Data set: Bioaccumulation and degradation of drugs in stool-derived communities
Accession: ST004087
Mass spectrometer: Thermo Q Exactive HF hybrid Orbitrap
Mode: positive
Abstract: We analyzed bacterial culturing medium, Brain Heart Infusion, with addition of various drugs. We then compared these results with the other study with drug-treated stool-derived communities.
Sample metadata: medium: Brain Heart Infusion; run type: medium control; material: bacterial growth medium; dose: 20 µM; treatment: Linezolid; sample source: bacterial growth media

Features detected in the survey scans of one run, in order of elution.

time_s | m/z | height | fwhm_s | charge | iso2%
166 | 334.1440 | 7.5e5 | 3 | - | -
166 | 218.1138 | 7.5e5 | 5 | - | -
166 | 718.3617 | 6.7e5 | 2 | - | -
166 | 253.1296 | 6.2e5 | 4 | - | -
166 | 248.1131 | 4.6e5 | 3 | - | -
166 | 654.8623 | 3.9e5 | 3 | - | -
167 | 149.0268 | 4.1e6 | 2 | - | -
167 | 64.5266 | 4.1e6 | 1 | - | -
167 | 383.2040 | 2.2e6 | 3 | - | -
167 | 653.3624 | 1.5e6 | 2 | - | -
167 | 188.0353 | 1.3e6 | 2 | - | -
167 | 499.2592 | 1.1e6 | 3 | 2 | -
167 | 432.1553 | 1.1e6 | 2 | - | -
167 | 180.0867 | 1.1e6 | 3 | - | -
167 | 303.1457 | 9.4e5 | 2 | - | -
167 | 647.3250 | 5.4e5 | 2 | - | -
167 | 409.1825 | 5.4e5 | 2 | - | -
167 | 289.1395 | 5.1e5 | 2 | - | -
167 | 129.1388 | 5.0e5 | 2 | - | -
167 | 75.0268 | 4.8e5 | 2 | - | -
167 | 230.1863 | 4.6e6 | 2 | - | -
167 | 340.1981 | 4.3e6 | 3 | 1 | -
167 | 376.1717 | 3.2e6 | 5 | - | -
167 | 364.1617 | 2.5e6 | 2 | - | -
167 | 274.0920 | 2.1e6 | 4 | - | -
167 | 502.2513 | 1.7e6 | 2 | - | -
167 | 231.0978 | 1.7e6 | 2 | - | -
167 | 345.1767 | 1.5e6 | 5 | - | -
167 | 722.3182 | 1.2e6 | 3 | 1 | -
167 | 543.2546 | 1.2e6 | 2 | - | -
167 | 432.2081 | 1.0e6 | 2 | - | -
167 | 408.1978 | 1.0e6 | 5 | - | -
167 | 502.2165 | 9.1e5 | 2 | - | -
167 | 241.1298 | 7.8e5 | 5 | - | -
167 | 368.1465 | 6.7e5 | 2 | - | -
167 | 423.2356 | 5.5e5 | 8 | - | -
167 | 454.1931 | 5.1e5 | 3 | - | -
167 | 430.2301 | 3.3e6 | 2 | - | -
167 | 656.3807 | 3.0e6 | 2 | 1 | -
167 | 519.2295 | 2.9e6 | 2 | 1 | -
167 | 389.2033 | 2.9e6 | 2 | - | -
167 | 263.1064 | 2.4e6 | 2 | - | -
167 | 328.6938 | 1.7e6 | 2 | 2 | -
167 | 265.0851 | 1.5e6 | 3 | - | -
167 | 198.1237 | 1.3e6 | 2 | - | -
167 | 423.2600 | 1.3e6 | 3 | - | -
167 | 361.1983 | 1.3e6 | 3 | - | -
167 | 623.3163 | 1.1e6 | 2 | - | -
167 | 524.2119 | 9.4e5 | 2 | - | -
167 | 433.1930 | 9.2e5 | 4 | - | -
167 | 64.7787 | 8.9e5 | 3 | - | -
167 | 523.2266 | 8.8e5 | 2 | - | -
167 | 296.0660 | 8.1e5 | 2 | - | -
167 | 460.3132 | 7.8e5 | 6 | - | -
167 | 333.1656 | 7.5e5 | 2 | - | -
167 | 316.1629 | 6.5e5 | 3 | - | -
167 | 98.9847 | 6.3e5 | 3 | - | -
167 | 136.0619 | 5.5e5 | 6 | - | -
167 | 435.2093 | 4.8e5 | 2 | - | -
168 | 184.0734 | 4.4e6 | 2 | - | -
168 | 545.3088 | 2.3e6 | 2 | 1 | -
168 | 125.0001 | 2.3e6 | 2 | - | -
168 | 551.2861 | 1.8e6 | 1 | - | -
168 | 329.1824 | 1.7e6 | 3 | - | -
168 | 650.3678 | 1.6e6 | 2 | 2 | -
168 | 64.7777 | 1.3e6 | 3 | - | -
168 | 612.3005 | 1.3e6 | 2 | - | -
168 | 424.2193 | 1.0e6 | 3 | - | -
168 | 579.2909 | 7.9e5 | 2 | - | -
168 | 430.2776 | 7.7e5 | 5 | - | -
168 | 360.2688 | 7.4e5 | 6 | - | -
168 | 313.1436 | 7.0e5 | 5 | - | -
168 | 390.7524 | 5.8e5 | 2 | - | -
168 | 701.3487 | 4.7e5 | 3 | - | -
168 | 358.2533 | 4.2e5 | 4 | - | -
168 | 476.2357 | 3.6e5 | 8 | - | -
168 | 215.0878 | 3.3e5 | 4 | - | -
168 | 79.0217 | 4.2e6 | 15 | - | -
168 | 477.2194 | 2.0e6 | 3 | - | -
168 | 252.1710 | 1.9e6 | 3 | - | -
168 | 83.0608 | 1.3e6 | 2 | - | -
168 | 573.2882 | 1.2e6 | 2 | - | -
168 | 227.1028 | 1.0e6 | 3 | - | -
168 | 608.2958 | 1.0e6 | 2 | - | -
168 | 467.2616 | 9.2e5 | 3 | - | -
168 | 440.2253 | 9.0e5 | 2 | - | -
168 | 780.4973 | 8.7e5 | 2 | - | -
168 | 296.1607 | 8.2e5 | 2 | - | -
168 | 442.2777 | 8.0e5 | 7 | - | -
168 | 303.1551 | 7.2e5 | 3 | - | -
168 | 404.2139 | 6.0e5 | 2 | - | -
168 | 245.1264 | 5.8e5 | 2 | - | -
168 | 488.3079 | 5.7e5 | 6 | - | -
168 | 449.2242 | 5.4e5 | 3 | - | -
168 | 297.1079 | 5.4e5 | 2 | - | -
168 | 376.1912 | 4.3e5 | 3 | - | -
168 | 109.0690 | 3.7e6 | 2 | - | -
168 | 333.1922 | 3.2e6 | 3 | 1 | -
168 | 431.2139 | 1.7e6 | 8 | - | -
168 | 325.0432 | 1.6e6 | 2 | - | -
